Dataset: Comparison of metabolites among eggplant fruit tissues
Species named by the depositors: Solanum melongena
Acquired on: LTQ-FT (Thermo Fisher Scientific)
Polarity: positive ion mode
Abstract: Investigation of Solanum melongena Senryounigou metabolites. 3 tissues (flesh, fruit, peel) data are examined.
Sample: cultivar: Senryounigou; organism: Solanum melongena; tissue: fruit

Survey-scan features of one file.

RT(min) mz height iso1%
6.92 664.118 1.4e4 -
6.92 638.216 1.1e4 -
6.92 659.145 6.7e3 -
6.92 624.235 3.9e3 -
6.96 146.117 5.8e3 -
7.45 235.180 5.5e3 16
7.49 1140.658 5.7e3 -
7.64 1139.655 8.3e3 -
7.68 380.032 4.8e3 -
8.03 235.182 4.6e3 19
9.81 235.180 4.7e3 -
10.84 235.181 5.1e3 -
11.38 235.181 4.6e3 -
11.58 609.281 2.2e4 -
11.62 173.128 4.5e3 -
12.24 284.099 1.3e4 -
12.33 1118.726 7.9e3 60
12.38 235.181 5.2e3 -
12.58 235.180 6.0e3 -
12.63 538.128 4.3e3 -
12.87 286.092 4.0e3 -
13.74 235.181 5.9e3 -
13.93 380.032 4.9e3 -
14.02 603.219 5.5e3 41
14.06 166.086 3.6e3 -
14.06 166.087 3.5e3 -
14.44 235.180 6.3e3 -
14.53 838.298 5.5e3 -
14.53 503.287 4.1e3 -
14.60 235.181 7.4e3 14
14.64 810.416 1.5e4 -
14.64 462.106 6.4e3 -
14.64 251.129 6.3e3 19
14.68 251.141 1.9e4 15
14.68 251.143 1.2e4 23
14.68 125.568 4.6e3 -
14.72 251.139 7.6e4 16
14.72 251.135 1.9e4 7
14.72 501.271 1.7e4 41
14.72 251.133 1.3e4 10
14.72 251.131 1.2e4 9
14.72 252.142 1.1e4 -
14.72 251.136 1.1e4 12
14.72 1139.654 6.5e3 -
14.92 1118.725 6.9e3 -
14.92 235.180 6.6e3 -
15.15 235.144 2.9e4 11
15.15 235.146 6.2e3 -
15.15 235.140 5.8e3 -
15.15 235.142 4.5e3 -
15.15 235.148 4.1e3 -
15.60 660.171 5.0e4 21
15.60 660.188 6.7e3 -
15.60 603.219 4.3e3 41
15.69 298.097 7.3e3 -
15.78 265.155 6.6e3 -
15.78 444.140 5.5e3 -
15.82 448.194 1.0e4 -
15.82 235.180 7.4e3 16
15.95 517.156 4.4e3 -
16.00 235.144 7.3e4 10
16.00 235.140 1.4e4 13
16.00 448.172 6.4e3 -
16.00 469.318 4.9e3 -
16.04 235.146 1.3e4 -
16.04 235.148 7.6e3 -
16.04 235.137 7.3e3 -
16.17 444.141 4.2e3 -
16.26 1185.381 5.8e3 77
16.30 472.245 7.4e3 -
16.30 205.098 5.1e3 -
16.39 235.181 6.8e3 -
16.39 604.222 3.8e3 -
16.43 810.918 1.1e4 -
16.48 235.180 9.2e3 -
16.57 603.218 1.1e4 -
16.61 265.155 8.1e4 7
16.61 265.150 1.3e4 -
16.61 265.157 1.0e4 -
16.73 502.255 7.0e3 -
16.78 840.319 6.9e3 45
16.82 1288.361 6.9e3 58
16.87 235.180 8.7e3 16
16.87 625.276 3.6e3 -
17.05 378.035 8.1e3 -
17.05 610.284 5.4e3 -
17.08 474.250 1.2e4 17
17.08 603.218 9.4e3 37
17.08 237.128 7.9e3 -
17.08 811.419 5.6e3 -
17.12 474.260 1.5e5 14
17.12 474.268 2.5e4 18
17.12 475.248 3.5e3 -
17.15 237.129 4.2e3 -
17.19 472.245 7.4e3 -
17.19 599.187 5.4e3 -
17.19 469.245 3.9e3 -
17.28 235.180 9.4e3 -
17.32 355.085 6.8e3 -
17.36 829.195 4.1e3 -
